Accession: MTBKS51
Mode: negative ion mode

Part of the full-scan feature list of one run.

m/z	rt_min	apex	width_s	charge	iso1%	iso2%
593.140	4.26	5.5e3	3	-	-	-
594.154	4.26	1.9e3	4	1	24	-
322.094	4.26	2.4e2	3	1	20	-
692.071	4.26	2.1e2	4	-	-	-
693.074	4.26	2.0e2	4	1	33	-
646.062	4.26	1.5e2	5	-	-	-
1188.322	4.26	1.3e2	3	-	-	-
647.072	4.26	1.0e2	3	-	-	-
691.123	4.26	6.5e1	2	-	-	-
116.929	4.26	5.0e1	30	-	-	-
402.090	4.27	1.1e2	3	-	-	-
915.278	4.28	2.0e2	3	1	42	-
968.196	4.28	9.5e1	4	-	-	-
420.042	4.29	1.4e2	4	-	-	-
235.121	4.29	1.1e2	3	-	-	-
581.190	4.32	5.1e1	3	-	-	-
623.166	4.33	7.9e1	3	-	-	-
513.209	4.35	4.8e1	4	-	-	-
753.232	4.37	1.3e2	3	-	-	-
475.175	4.38	1.1e2	4	1	29	-
530.107	4.39	4.5e1	4	-	-	-
563.142	4.39	4.5e1	2	-	-	-
521.205	4.43	7.7e1	4	-	-	-
739.211	4.44	1.0e2	4	-	-	-
329.134	4.45	4.8e1	3	-	-	-
797.322	4.46	1.1e2	4	1	50	-
813.319	4.47	9.4e1	4	1	54	-
480.054	4.51	3.1e3	3	-	-	-
481.063	4.51	8.1e2	4	-	-	-
482.065	4.51	5.6e2	4	1	19	8
578.982	4.51	8.8e1	4	-	-	-
958.131	4.51	6.0e1	3	-	-	-
477.049	4.52	3.7e3	3	-	-	-
446.043	4.52	1.0e3	4	-	-	-
478.062	4.52	9.7e2	3	-	-	-
479.061	4.52	7.7e2	3	-	-	-
447.051	4.52	7.4e2	4	-	-	-
509.062	4.52	1.6e2	4	-	-	-
575.982	4.52	1.5e2	3	-	-	-
543.057	4.52	9.0e1	3	-	-	-
557.017	4.52	4.7e1	4	-	-	-
478.064	4.52	9.9e2	5	-	-	-
509.055	4.52	1.4e2	4	-	-	-
1011.063	4.52	5.7e1	3	-	-	-
576.992	4.53	4.3e1	4	-	-	-
464.073	4.54	1.1e2	4	-	-	-
431.192	4.56	5.0e2	3	1	26	7
530.108	4.56	1.8e2	4	-	-	-
485.111	4.56	7.7e1	3	-	-	-
510.051	4.56	5.5e1	4	-	-	-
753.229	4.58	4.9e1	4	1	48	-
676.075	4.60	3.4e2	4	-	-	-
675.120	4.60	1.1e2	3	-	-	-
640.158	4.60	8.9e1	3	-	-	-
630.066	4.60	6.7e1	3	-	-	-
577.138	4.61	5.9e3	3	-	-	-
578.158	4.61	2.4e3	4	1	24	6
677.080	4.61	3.0e2	3	1	34	26
603.605	4.61	6.1e1	4	-	-	-
565.191	4.66	1.2e2	3	1	29	-
521.204	4.69	2.0e2	4	1	34	-
329.140	4.69	1.5e2	3	-	-	-
522.204	4.69	5.6e1	4	-	-	-
620.119	4.69	5.5e1	4	-	-	-
771.235	4.73	1.3e2	3	-	-	-
454.020	4.74	4.9e1	3	-	-	-
717.277	4.78	5.3e1	5	1	33	-
207.009	4.78	4.3e1	5	-	-	-
542.008	4.79	8.4e1	3	-	-	-
505.127	4.79	8.1e1	8	-	-	-
179.057	4.79	4.9e1	4	-	-	-
463.145	4.80	4.7e2	3	1	27	-
562.063	4.80	3.9e2	4	-	-	-
389.128	4.80	1.4e2	4	1	23	-
517.065	4.80	8.5e1	4	-	-	-
193.052	4.80	4.5e1	5	-	-	-
341.105	4.81	6.2e1	2	-	-	-
387.170	4.81	5.2e1	2	-	-	-
649.181	4.83	5.3e1	4	-	-	-
483.995	4.88	2.4e2	7	-	-	-
456.003	4.88	9.8e1	2	-	-	-
116.931	4.88	5.1e1	5	-	-	-
309.106	4.89	1.0e2	4	-	-	-
510.200	4.89	6.9e1	4	-	-	-
505.141	4.89	5.3e1	4	-	-	-
732.060	4.90	1.9e3	4	1	63	20
339.071	4.90	1.2e3	3	1	16	4
164.042	4.90	8.2e2	4	-	-	-
703.110	4.90	5.2e2	5	1	31	11
208.035	4.90	4.3e2	4	-	-	-
438.998	4.90	3.9e2	5	1	31	-
223.417	4.90	1.9e2	3	-	-	-
717.094	4.90	1.1e2	4	-	-	-
223.512	4.90	8.6e1	2	-	-	-
147.046	4.90	7.0e1	5	-	-	-
801.085	4.90	4.4e1	4	-	-	-
677.131	4.91	2.7e3	4	1	34	-
223.040	4.91	2.3e3	2	-	-	-
224.064	4.91	7.7e2	5	-	-	-
679.147	4.91	6.6e2	4	1	29	-
